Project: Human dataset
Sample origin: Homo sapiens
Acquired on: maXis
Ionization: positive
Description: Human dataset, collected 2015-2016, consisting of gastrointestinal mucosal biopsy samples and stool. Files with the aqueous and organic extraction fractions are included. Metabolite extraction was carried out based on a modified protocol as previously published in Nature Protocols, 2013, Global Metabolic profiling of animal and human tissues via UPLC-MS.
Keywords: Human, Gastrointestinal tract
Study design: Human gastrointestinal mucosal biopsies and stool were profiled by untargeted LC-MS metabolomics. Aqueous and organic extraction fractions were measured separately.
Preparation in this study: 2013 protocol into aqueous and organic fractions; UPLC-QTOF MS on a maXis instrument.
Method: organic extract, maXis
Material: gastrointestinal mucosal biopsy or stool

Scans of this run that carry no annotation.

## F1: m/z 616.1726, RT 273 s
strong (>30%): 616.174 557.159
medium (5-30%): 558.163 291.939 540.007 169.018 305.203 189.046 194.967 237.105 140.069 200.125 359.209 493.224 365.114 257.045 219.052 398.763 353.001 476.002 124.123 342.184 204.965 228.072 543.006 154.053 559.358 395.210 302.950 392.012 521.091 181.083 331.949 333.903 289.120 289.895

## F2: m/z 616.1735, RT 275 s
strong (>30%): 616.174 558.169 557.162
medium (5-30%): 417.186 555.169 559.158 125.099 435.084 428.846 614.599 446.854 489.193 518.087 550.569 160.996 413.979 614.174 532.125 251.120 125.995 203.017 206.022 358.866 394.329 544.387 137.060 325.160 337.225 425.030 430.259 519.917 387.034 155.067 353.124 389.952 133.068

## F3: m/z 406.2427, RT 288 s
strong (>30%): 331.129 175.014
medium (5-30%): 275.067 387.191 332.133 231.079 176.024 333.132 227.048 147.123 388.191 134.953 181.024 177.020
weak (<5%): 331.188 315.985 321.211 276.074 129.114 205.087 324.061 325.085 244.754 156.979 348.924 233.156 131.104 177.085 156.041 107.088 174.009 228.045 280.080 355.208 151.146 185.128

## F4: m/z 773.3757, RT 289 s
strong (>30%): 331.130 387.192
medium (5-30%): 388.195 332.133 175.014 275.067 231.077
weak (<5%): 333.133 389.195

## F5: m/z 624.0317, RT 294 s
strong (>30%): 622.029
medium (5-30%): 540.005 477.988 558.014
weak (<5%): 393.969 455.986 624.032 475.993 413.976 541.008 331.953

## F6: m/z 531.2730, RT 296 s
strong (>30%): 119.085
medium (5-30%): 133.065 120.088 135.080 263.126
weak (<5%): 107.085 117.070 129.053 118.085 134.069 111.043

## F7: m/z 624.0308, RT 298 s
strong (>30%): 622.028
medium (5-30%): 540.004
weak (<5%): 477.988 558.013 393.970 475.992 624.032 455.986 413.974

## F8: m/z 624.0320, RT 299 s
strong (>30%): 622.029
medium (5-30%): 540.005 477.988
weak (<5%): 558.015 475.993 393.970 455.986 624.031 413.976

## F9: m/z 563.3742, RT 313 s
strong (>30%): 563.374
medium (5-30%): 264.029 263.032 437.837 117.073 132.954 457.727 196.051 184.075 247.167 460.027 290.179 540.000 446.166 489.756 123.078 291.172 412.773 235.065 381.248 162.077 147.117 354.104 507.057 395.064 139.912 170.038 209.149 235.126 325.085 393.150 432.290 408.250 441.058 533.171
weak (<5%): 211.967

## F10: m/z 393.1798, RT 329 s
strong (>30%): 393.180
medium (5-30%): 237.108 282.905 285.168 113.967 279.953 310.007 163.070 192.991 235.059 373.961 211.149 249.931 255.139 229.112 289.746 173.985 268.079 332.180 309.821 291.820 329.183 228.811 260.101 306.761 155.064 239.154 149.132 227.184 322.220

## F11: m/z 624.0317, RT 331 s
strong (>30%): 622.029
medium (5-30%): 540.004
weak (<5%): 477.988 558.016 475.991 393.970 413.975 415.970 455.986 624.031

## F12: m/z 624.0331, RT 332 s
strong (>30%): 622.029
medium (5-30%): 540.005 477.987
weak (<5%): 558.015 393.969 475.993 455.985 624.032 415.972 413.975

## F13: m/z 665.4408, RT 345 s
strong (>30%): 665.440 622.027
medium (5-30%): 623.029 540.010
weak (<5%): 317.195 407.427 346.999 141.948 498.659 558.016 133.089 457.986 560.091 322.945 359.835 164.921 458.884 560.717 621.394 479.982 184.068 461.003 624.026 626.074 170.069 452.765 391.701 630.016 628.005 134.080 143.077 551.030 600.022 294.952 359.311 507.008

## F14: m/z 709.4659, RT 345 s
strong (>30%): 709.469
medium (5-30%): 133.066 184.073 622.031 252.103 559.066 265.987 414.948 707.463 436.183 369.357 471.808 596.341 184.890 185.894 281.042 314.115 133.087 183.008 203.034 395.317 181.048 474.917 535.450 617.619 676.468 333.053 348.148 218.024 444.760 383.234 401.160 438.149 506.730 550.596 458.212

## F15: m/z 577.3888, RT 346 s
strong (>30%): 577.390
weak (<5%): 351.703 430.011 459.004 515.714 233.921 99.085 423.118 84.909 356.246 244.909 415.904 249.868 437.234 368.784 407.740 130.967 313.182 514.063 533.800 223.083 252.940 458.663 407.772 536.624 314.277 367.331 324.909 393.241 435.507 240.096 283.794 129.857 219.170 369.243 417.109

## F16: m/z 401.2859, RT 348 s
strong (>30%): 401.286 115.963
medium (5-30%): 117.960 311.943 296.291 269.934 212.915 254.933 98.962 288.930 116.960 243.941 316.936 393.965 297.296 317.981 292.945 353.963 395.972 331.952 277.931 376.937 118.969 309.966 272.930 248.920 337.989 358.795 187.083 225.948 271.932 355.956 195.139 247.932 262.971 352.938

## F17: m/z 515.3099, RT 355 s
strong (>30%): 459.243 104.106
medium (5-30%): 146.980 313.273 460.248 184.071 314.280 162.946 449.200 419.247 180.955 478.328 419.137 459.324 331.221 290.938 359.163 192.955 478.267 415.218 479.329 334.961 147.005
weak (<5%): 163.014 251.056 515.308 218.969 486.329 105.112 286.987 305.163 240.096 278.925 194.972 420.257 177.073

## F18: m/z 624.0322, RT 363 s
strong (>30%): 622.029
medium (5-30%): 540.006 477.988
weak (<5%): 558.015 475.992 393.970 624.032 455.987 331.953

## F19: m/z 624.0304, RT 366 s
strong (>30%): 622.028
medium (5-30%): 540.005
weak (<5%): 477.988 558.014 455.985 393.970 475.992 624.031 415.971 413.977

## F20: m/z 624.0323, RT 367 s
strong (>30%): 622.029
medium (5-30%): 540.004 477.989
weak (<5%): 558.015 393.969 475.992 455.987 413.975 624.031 415.972

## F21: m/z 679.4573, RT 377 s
strong (>30%): 679.457
weak (<5%): 184.071 622.021 559.330 185.077 303.899 464.930 213.092 447.170 301.136 564.291 198.032 258.992 372.059 597.321 166.065 483.936 429.739 506.328 304.824 474.870 508.805 669.086 389.478 409.046 563.975 337.205 418.983 196.007 325.156 383.297 388.866 395.973 534.756 222.122 306.127

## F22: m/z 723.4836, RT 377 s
strong (>30%): 723.483
medium (5-30%): 184.073
weak (<5%): 133.083 222.096 341.119 135.082 179.103 183.140 224.955 133.061 707.363 253.172 458.021 473.805 622.961 406.485 494.602 522.890 542.104 176.091 299.734 374.960 420.086 485.783 522.672 360.888 504.367 527.185 697.989 110.073 198.937 290.958 321.229 329.966 243.056 495.695

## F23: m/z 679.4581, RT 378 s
strong (>30%): 679.457 184.072
medium (5-30%): 622.030 185.077 422.428 611.543 381.349 287.049 497.152 237.188 183.108 149.861 267.081 355.272 389.827 403.924 188.915 237.044 282.323 520.688 525.147 472.901 506.252 537.688 399.835
weak (<5%): 121.103 303.112 430.378 507.931 552.352 246.155 324.880 187.072 217.083 241.197 395.254

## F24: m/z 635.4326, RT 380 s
strong (>30%): 635.432
medium (5-30%): 184.072 518.123 524.322 295.834 326.201 329.245 227.088 535.046 601.712 405.299 183.897 577.121 519.029 295.157 389.866 411.832 293.187 351.166 179.069 523.840 141.955 381.939 496.824 227.067 251.977 277.100 292.343 387.210 422.517 473.009 371.155 395.696 420.188 435.275 479.816

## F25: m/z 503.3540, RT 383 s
strong (>30%): 503.353
medium (5-30%): 365.302 252.287 334.311
weak (<5%): 366.323 261.123 161.137 366.734 183.175 265.158 305.929 348.296 95.084 107.100 221.229 384.781 115.964 267.877 421.748 432.372 111.080 233.067 407.929 273.121 335.326 217.944 261.915 140.995 177.055 219.135 265.100 302.818 454.170 260.174 149.015 191.035

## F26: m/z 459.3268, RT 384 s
strong (>30%): 459.327
medium (5-30%): 191.984
weak (<5%): 135.117 441.042 122.066 415.248 177.093 277.131 285.068 386.752 140.993 268.079 122.981 211.907 349.210 329.952 192.913 192.960 347.155 430.498 119.086 314.817 333.413 227.997 366.289 184.075 310.070 130.997 212.031 429.847 255.022 321.240 387.175 204.015 352.057 156.051

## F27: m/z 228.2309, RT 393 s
strong (>30%): 228.231
medium (5-30%): 145.929 183.867 118.942 163.940 97.967 74.943 95.018 176.021 116.970 165.126 181.946 125.970 122.954 210.881 95.972 114.957 119.030 95.947 117.963 148.087 105.065 171.115 216.141 219.133 100.929 113.965 135.946 163.071 186.181 98.967 145.103 100.958 143.928 176.936 177.863

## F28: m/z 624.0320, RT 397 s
strong (>30%): 622.029
medium (5-30%): 540.004
weak (<5%): 477.987 558.014 393.969 455.986 475.993 624.032 331.953 541.008 413.975

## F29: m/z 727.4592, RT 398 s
strong (>30%): 727.458
medium (5-30%): 184.074 264.860
weak (<5%): 497.901 265.135 509.338 526.638 582.032 725.457 339.190 325.210 172.956 505.988 164.012 169.127 248.212 271.147 165.090 552.231 387.108 251.117 464.253 468.963 505.908 195.134 225.029 389.925 571.487 725.233 179.103 456.554 497.786 386.889 714.364 347.826 417.227

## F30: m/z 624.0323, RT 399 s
strong (>30%): 622.029
medium (5-30%): 540.005
weak (<5%): 477.989 558.014 393.969 455.987 475.992 624.032 415.971

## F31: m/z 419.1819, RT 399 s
strong (>30%): 419.184
medium (5-30%): 115.962 184.088 404.212 138.100 332.231 144.138 231.961 327.802 379.190 195.059 201.926 214.027 142.052 209.080 325.989 133.064 219.137 109.066 244.092 319.038 204.001 327.181 357.249 96.950 203.100 253.001 274.154 300.361 353.861 228.069 235.913 262.974 336.170 246.854 255.934

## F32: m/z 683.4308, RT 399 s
strong (>30%): 683.431
medium (5-30%): 184.074
weak (<5%): 247.204 161.130 624.177 139.076 501.033 623.043 388.161 113.967 181.083 597.322 331.181 366.666 274.226 599.881 616.662 414.030 311.682 611.323 105.035 133.085 345.819 529.895 293.231 358.791 142.067 288.165 379.203 565.501 627.315 502.004 215.183 668.320 240.090 285.216

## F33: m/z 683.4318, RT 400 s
strong (>30%): 683.432
weak (<5%): 622.029 291.230 292.235 227.226 680.404 341.300 237.112 375.264 435.192 215.090 482.878 568.667 133.083 227.913 383.238 396.995 140.081 262.800 315.189 431.113 485.450 303.847 473.861 516.099 621.612 248.205 533.819 597.312 136.073 529.122 184.076 225.035 375.195 439.961 355.118

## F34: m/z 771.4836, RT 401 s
strong (>30%): 771.482
medium (5-30%): 184.069 133.086
weak (<5%): 493.789 287.153 177.090 663.934 465.461 599.866 602.366 157.133 140.064 223.137 255.206 191.104 622.108 662.592 203.891 526.701 636.433 123.120 579.378 375.202 399.251 502.832 280.812 405.171 628.480 209.095 202.078 361.209 714.401 768.281 244.123 367.839 376.158

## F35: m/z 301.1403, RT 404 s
strong (>30%): 299.350
medium (5-30%): 136.931 298.343 186.222 159.193 154.938 301.144 187.225 118.917 228.975 172.951 225.882 199.861 138.938 235.894
weak (<5%): 177.103 111.009 200.856 239.899 119.960 135.929 212.235 229.988 166.949 215.939 158.071 113.031 117.954 127.955 184.199 187.026 190.958 192.952 202.101 180.887 195.987

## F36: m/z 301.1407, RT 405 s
strong (>30%): 299.350 158.189
medium (5-30%): 159.194 186.218 298.349 187.226 189.865 225.885 163.143 169.096 299.245 97.103 249.920 171.115 93.071 151.154 154.004 121.011 156.178 172.001 213.031 192.963 231.861 212.955 222.870 233.143 253.895 199.864 155.902 174.900 225.038 238.887 216.082 131.965 182.157 190.871

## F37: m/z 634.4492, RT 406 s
strong (>30%): 291.230 184.073 247.205 177.112 165.090 133.086 292.238
medium (5-30%): 147.080 335.256 209.119 617.418 634.445 121.064 149.023 221.138 273.220 253.142 248.210 618.421 301.139 491.279 625.683 274.216 195.137 122.072 210.120 293.253 508.684 117.095 219.143 239.148 543.178 131.049 492.258 162.103 165.116

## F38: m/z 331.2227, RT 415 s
strong (>30%): 240.268 331.225
medium (5-30%): 91.055 194.978 241.268 218.162 165.114 90.113 263.074 217.998 208.873 286.079 229.115 242.284 191.186 277.839 325.974 170.077 172.141 248.027 237.936 210.102 256.013 103.056 119.958 195.117 219.891 230.145 237.020 119.080 125.088 149.023 157.093 176.934 171.094 217.001

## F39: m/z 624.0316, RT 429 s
strong (>30%): 622.029
medium (5-30%): 540.005
weak (<5%): 558.015 477.988 475.992 393.969 624.031 455.987 413.976 331.953 541.007

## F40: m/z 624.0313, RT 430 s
strong (>30%): 622.028
medium (5-30%): 540.005 477.988
weak (<5%): 558.016 393.970 475.993 413.975 624.031 415.972 455.986 331.953
